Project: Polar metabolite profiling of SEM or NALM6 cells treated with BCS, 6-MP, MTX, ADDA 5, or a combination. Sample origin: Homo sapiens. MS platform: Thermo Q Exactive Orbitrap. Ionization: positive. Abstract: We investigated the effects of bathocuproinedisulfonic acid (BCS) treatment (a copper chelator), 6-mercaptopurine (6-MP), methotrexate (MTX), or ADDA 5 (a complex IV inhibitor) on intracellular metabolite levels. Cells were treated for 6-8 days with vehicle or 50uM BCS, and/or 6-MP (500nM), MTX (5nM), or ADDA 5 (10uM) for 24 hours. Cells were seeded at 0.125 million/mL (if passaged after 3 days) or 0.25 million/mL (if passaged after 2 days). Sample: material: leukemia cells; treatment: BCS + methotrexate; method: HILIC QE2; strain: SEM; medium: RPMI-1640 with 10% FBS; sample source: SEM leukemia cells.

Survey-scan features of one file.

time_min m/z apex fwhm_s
7.58 190.071 4.3e5 9
7.58 162.040 4.2e5 10
7.58 129.064 4.0e5 12
7.58 291.118 3.8e5 9
7.58 390.102 3.7e5 13
7.58 144.096 3.7e5 12
7.58 240.050 3.7e5 6
7.58 239.139 3.7e5 19
7.58 409.117 3.5e5 18
7.58 390.120 3.4e5 18
7.58 173.045 3.3e5 16
7.58 302.087 3.3e5 10
7.58 760.583 3.1e5 23
7.58 786.163 3.0e5 12
7.58 160.061 2.8e5 22
7.58 170.081 2.7e5 13
7.58 289.073 2.7e5 23
7.58 403.097 2.7e5 25
7.58 322.103 2.5e5 25
7.58 143.034 2.5e5 9
7.58 176.082 2.4e5 13
7.58 167.034 2.4e5 31
7.58 135.081 2.2e5 26
7.58 325.064 2.2e5 12
7.58 279.071 2.2e5 12
7.58 275.075 2.1e5 7
7.58 304.085 2.1e5 15
7.58 345.129 2.1e5 23
7.58 190.050 2.0e5 7
7.58 306.263 1.9e5 28
7.58 290.106 1.7e5 10
7.58 276.108 1.7e5 16
7.60 153.066 1.8e6 10
7.60 201.051 1.2e6 10
7.60 123.079 1.2e6 15
7.60 147.029 5.9e5 9
7.60 318.081 3.8e5 9
7.60 428.093 3.5e5 15
7.60 229.155 3.5e5 12
7.60 168.066 3.4e5 28
7.60 253.104 3.2e5 9
7.60 318.118 3.2e5 15
7.60 337.031 2.9e5 12
7.60 376.134 2.8e5 25
7.60 580.068 2.7e5 13
7.60 321.092 2.5e5 19
7.60 408.113 2.1e5 10
7.60 268.102 1.9e5 12
7.60 288.119 1.7e5 19
7.60 223.071 1.7e5 10
7.60 258.108 1.6e5 9
7.63 126.103 1.8e6 9
7.63 128.118 1.7e6 9
7.63 112.087 1.5e6 7
7.63 111.092 1.4e6 9
7.63 103.087 1.2e6 9
7.63 110.071 9.6e5 7
7.63 142.096 9.3e5 9
7.63 97.076 8.5e5 10
7.63 153.113 8.0e5 9
7.63 99.055 7.7e5 7
7.63 119.082 6.4e5 9
7.63 107.060 2.1e5 22
7.68 151.098 9.5e5 7
7.68 192.124 2.8e5 6
7.70 179.093 1.3e6 19
7.75 580.068 4.0e5 16
7.75 428.093 2.9e5 9
7.82 88.076 1.0e6 46
7.82 148.097 2.5e5 13
7.82 396.085 2.0e5 16
7.82 761.586 1.9e5 10
7.85 139.050 1.8e6 7
7.85 192.087 1.8e6 9
7.85 174.040 1.8e6 7
7.85 222.097 1.7e6 7
7.85 289.103 1.5e6 13
7.85 307.065 1.3e6 12
7.85 122.096 1.2e6 7
7.85 260.076 1.2e6 7
7.85 104.071 1.1e6 21
7.85 322.076 1.1e6 12
7.85 144.066 1.1e6 7
7.85 318.079 1.1e6 7
7.85 147.029 9.7e5 7
7.85 239.066 9.6e5 7
7.85 287.087 9.6e5 12
7.85 141.066 9.5e5 12
7.85 173.092 9.4e5 13
7.85 157.061 9.3e5 9
7.85 294.081 9.2e5 9
7.85 204.087 7.7e5 7
7.85 296.097 7.6e5 9
7.85 174.076 7.6e5 12
7.85 276.090 7.5e5 7
7.85 258.061 7.5e5 13
7.85 184.061 7.4e5 13
7.85 201.087 7.4e5 7
7.85 190.071 7.1e5 12
7.85 289.055 6.7e5 12
7.85 126.055 6.6e5 7
7.85 296.131 6.4e5 7
7.85 290.087 6.4e5 9
7.85 228.196 6.3e5 12
7.85 242.066 6.0e5 9
7.85 221.113 5.9e5 9
7.85 280.136 5.8e5 7
7.85 225.072 5.7e5 37
7.85 186.059 5.0e5 9
7.85 444.124 4.9e5 7
7.85 235.108 4.7e5 12
7.85 196.061 4.5e5 12
7.85 188.055 4.4e5 7
7.85 202.119 4.3e5 13
7.85 127.050 4.2e5 7
7.85 165.066 4.2e5 9
7.85 291.118 3.8e5 12
7.85 433.108 3.7e5 12
7.85 156.066 3.6e5 7
7.85 261.060 3.6e5 21
7.85 344.108 3.5e5 13
7.85 390.102 3.5e5 7
7.85 288.071 3.3e5 12
7.85 408.113 3.3e5 7
7.85 551.108 3.2e5 24
7.85 233.077 3.1e5 7
7.85 341.097 3.0e5 7
7.85 788.614 3.0e5 7
7.85 194.092 2.9e5 12
7.85 302.087 2.8e5 7
7.85 231.030 2.8e5 18
7.85 380.091 2.7e5 7
7.85 333.129 2.7e5 9
7.85 233.113 2.7e5 9
7.85 333.092 2.6e5 7
7.85 263.087 2.6e5 7
7.85 168.011 2.6e5 9
7.85 160.133 2.4e5 7
7.85 322.103 2.3e5 12
7.85 285.094 2.2e5 9
7.85 365.091 2.1e5 10
7.85 260.124 2.1e5 10
7.85 143.034 2.0e5 19
7.85 255.108 2.0e5 10
7.85 374.118 1.9e5 43
7.85 337.031 1.8e5 10
7.85 144.029 1.7e5 19
7.85 243.050 1.7e5 10
7.85 293.106 1.7e5 13
7.85 246.097 1.7e5 10
7.85 302.135 1.7e5 13
7.85 130.159 1.6e5 13
7.87 89.035 7.8e5 13
7.87 327.103 6.4e5 9
7.87 166.071 5.2e5 9
7.87 171.040 5.1e5 7
7.87 157.033 4.4e5 9
7.87 273.071 3.4e5 7
7.87 400.097 3.2e5 7
7.87 175.071 2.7e5 24
7.87 415.155 2.5e5 9
7.87 360.111 2.4e5 6
7.87 199.071 2.4e5 7
7.87 379.087 2.3e5 6
7.87 209.059 2.1e5 7
7.87 186.040 2.0e5 22
7.87 273.108 2.0e5 9
7.87 255.097 1.9e5 27
7.87 231.061 1.9e5 10
7.87 194.066 1.9e5 7
7.87 172.133 1.8e5 19
7.87 311.108 1.8e5 24
7.87 273.119 1.8e5 10
7.87 553.124 1.7e5 9
7.87 246.108 1.6e5 19
7.92 122.071 8.1e5 7
7.95 140.082 1.1e6 7
8.00 359.108 1.2e6 10
8.00 262.092 1.1e6 10
8.00 147.029 1.1e6 10
8.00 306.082 1.1e6 12
8.00 243.097 9.1e5 10
8.00 142.050 8.3e5 10
8.00 155.081 7.8e5 12
8.00 220.082 7.5e5 10
8.00 246.061 6.6e5 10
8.00 162.040 6.5e5 10
8.00 148.060 6.4e5 21
8.00 327.103 5.8e5 9
8.00 292.113 5.4e5 10
8.00 319.113 5.1e5 10
8.00 227.066 3.5e5 10
8.00 218.066 3.5e5 10
8.00 272.076 3.4e5 10
8.00 409.117 3.0e5 9
8.00 258.080 2.9e5 10
8.00 345.092 2.8e5 10
8.00 339.082 2.7e5 12
8.00 318.129 2.7e5 9
8.00 371.108 2.5e5 19
8.00 663.069 2.4e5 15
8.00 253.104 2.4e5 44
8.00 246.001 2.4e5 31
8.00 181.060 2.3e5 21
8.00 195.038 2.2e5 7
8.00 236.014 2.2e5 25
8.00 176.055 2.2e5 12
8.00 297.108 2.1e5 12
8.00 353.043 2.1e5 12
8.00 285.108 2.0e5 12
8.00 413.064 1.9e5 22
8.00 147.092 1.9e5 16
8.00 215.103 1.9e5 24
8.00 150.027 1.9e5 19
8.00 360.140 1.6e5 13
8.00 146.165 1.6e5 18
8.00 401.118 1.6e5 19
8.00 434.094 1.5e5 13
8.02 162.076 1.6e6 10
8.02 236.076 8.4e5 10
8.02 135.102 7.9e5 7
8.02 252.108 7.4e5 10
8.02 166.071 7.1e5 10
8.02 347.108 6.4e5 10
8.02 215.066 5.2e5 10
8.02 444.124 5.1e5 12
8.02 114.091 4.7e5 9
8.02 212.056 3.9e5 10
8.02 385.127 3.8e5 10
8.02 313.103 3.7e5 10
8.02 209.077 3.3e5 21
8.02 198.089 2.6e5 9
8.02 146.081 2.4e5 16
8.02 406.097 2.4e5 10
8.02 220.101 2.2e5 10
8.02 110.024 1.8e5 27
8.02 314.134 1.8e5 35
8.02 427.098 1.8e5 19
8.02 349.087 1.7e5 9
8.02 152.034 1.6e5 40
8.02 407.129 1.5e5 13
8.02 163.133 1.5e5 13
8.04 268.102 2.0e5 24
8.04 412.098 1.6e5 9
8.07 168.077 1.9e6 12
8.07 525.146 1.4e6 10
8.07 346.087 7.7e5 19
8.07 348.092 7.5e5 12
8.07 403.098 6.1e5 12
8.07 149.071 5.7e5 54
8.07 168.066 5.2e5 53
8.07 399.103 3.8e5 12
8.07 468.070 1.7e5 10
8.07 270.102 1.5e5 22
8.09 367.017 3.4e5 6
8.09 223.071 3.2e5 40
8.09 244.129 2.7e5 12
8.09 448.120 2.3e5 9
8.09 344.097 1.7e5 12
8.09 133.076 1.6e5 7
8.12 179.093 8.0e5 9
8.12 123.079 5.6e5 7
8.12 138.066 2.2e5 9
8.14 99.079 1.4e6 7
8.14 140.082 1.4e6 6
8.14 81.045 1.3e6 9
8.14 125.084 9.8e5 7
8.14 85.040 7.1e5 7
8.14 163.098 7.1e5 7
8.14 137.082 6.6e5 7
8.14 99.055 6.3e5 7
8.14 139.074 5.4e5 7
8.14 126.103 3.8e5 13
8.14 151.098 1.8e5 7
8.14 120.044 1.6e5 9
8.17 810.132 3.7e5 15
8.17 126.066 1.7e5 7
8.19 159.076 6.7e5 12
8.19 191.103 6.1e5 13
8.19 203.055 3.6e5 9
8.19 384.092 3.6e5 13
8.19 442.108 3.5e5 22
8.19 760.583 3.1e5 43
8.19 247.129 2.9e5 13
8.19 422.032 2.3e5 7
8.19 278.027 2.3e5 7
8.19 305.134 1.9e5 13
8.19 789.618 1.7e5 24
8.22 116.071 1.7e6 12
8.22 149.027 1.6e6 9
8.22 172.067 1.4e6 9
8.22 172.061 1.2e6 13
8.22 377.118 1.1e6 25
8.22 269.099 9.5e5 13
8.22 295.113 8.4e5 13
8.22 417.114 6.7e5 40
8.22 376.134 6.2e5 25
8.22 242.113 3.9e5 40
8.22 237.108 3.6e5 18
8.22 154.044 3.0e5 9
8.22 313.066 2.2e5 9
8.22 330.081 2.1e5 35
8.22 753.099 1.9e5 21
8.22 277.199 1.8e5 31
8.24 358.124 1.3e6 25
8.24 185.049 3.0e5 12
8.24 224.066 2.5e5 12
8.24 163.071 2.4e5 28
8.27 123.055 1.7e6 12
8.27 271.092 1.6e6 13
8.27 186.076 1.1e6 12
8.27 225.087 8.0e5 19
8.27 272.087 7.0e5 12
8.27 228.196 6.6e5 12
8.27 415.097 5.8e5 18
8.27 280.102 5.7e5 13
8.27 279.118 5.4e5 12
8.27 140.071 4.9e5 13
8.27 111.055 3.9e5 45
8.27 572.117 3.4e5 26
8.27 168.042 2.5e5 7
8.27 426.096 2.4e5 15
8.27 138.032 2.3e5 9
8.27 549.092 2.0e5 9
8.27 314.098 2.0e5 18
8.27 215.055 2.0e5 34
8.27 397.134 2.0e5 13
8.27 438.060 1.7e5 22
8.27 231.145 1.5e5 10
8.27 158.081 1.5e5 15
8.29 230.066 1.1e6 12
8.29 269.076 1.1e6 22
8.29 149.035 1.0e6 10
8.29 344.090 8.5e5 9
8.29 109.040 7.7e5 10
8.29 216.050 7.6e5 12
8.29 227.102 4.5e5 38
8.29 186.053 4.2e5 13
8.29 333.129 2.6e5 44
8.31 438.100 1.1e6 12
8.31 160.060 9.9e5 19
8.31 141.066 8.9e5 13
8.31 173.021 6.9e5 12
8.31 169.061 6.6e5 20
8.31 420.331 5.8e5 234
8.31 204.064 5.6e5 10
8.31 98.984 5.3e5 13
8.31 332.108 5.1e5 40
8.31 244.081 4.3e5 38
8.31 151.050 4.1e5 13
8.31 248.124 4.1e5 28
8.31 192.041 4.0e5 13
8.31 300.994 3.7e5 13
8.31 192.058 3.5e5 22
8.31 291.118 3.3e5 44
8.31 243.047 3.2e5 13
8.31 315.118 2.9e5 29
8.31 264.107 2.6e5 42
8.31 318.092 2.3e5 9
8.31 347.089 2.1e5 9
8.31 401.118 1.8e5 13
8.31 88.022 1.7e5 56
8.34 331.113 3.2e5 57
8.34 88.039 2.8e5 16
8.34 130.159 2.0e5 28
8.34 306.014 1.8e5 12
8.34 377.166 1.5e5 37
8.39 361.087 3.0e5 18
8.39 236.150 2.4e5 9
8.39 103.039 2.4e5 26
8.39 322.113 2.1e5 46
8.41 84.044 1.6e6 20
8.41 359.108 1.5e6 20
8.41 304.113 1.5e6 34
8.41 286.103 1.5e6 37
8.41 127.050 1.4e6 16
8.41 666.131 1.3e6 10
8.41 150.066 8.4e5 12
8.41 129.066 7.6e5 12
8.41 305.001 7.1e5 13
8.41 199.072 6.8e5 16
8.41 180.087 6.7e5 16
8.41 112.039 6.0e5 25
8.41 171.040 5.7e5 41
8.41 181.061 4.3e5 15
8.41 238.082 4.0e5 42
8.41 340.113 3.5e5 39
8.41 262.103 3.3e5 29
8.41 110.024 3.1e5 29
8.41 303.049 2.9e5 10
8.41 259.140 2.8e5 19
8.41 334.113 2.8e5 34
8.41 371.108 2.6e5 22
8.41 542.108 2.3e5 12
8.41 249.061 2.1e5 9
8.41 178.123 2.1e5 22
8.44 319.124 9.8e5 12
8.44 315.081 9.3e5 28
8.44 312.082 3.6e5 10
8.44 550.115 3.4e5 9
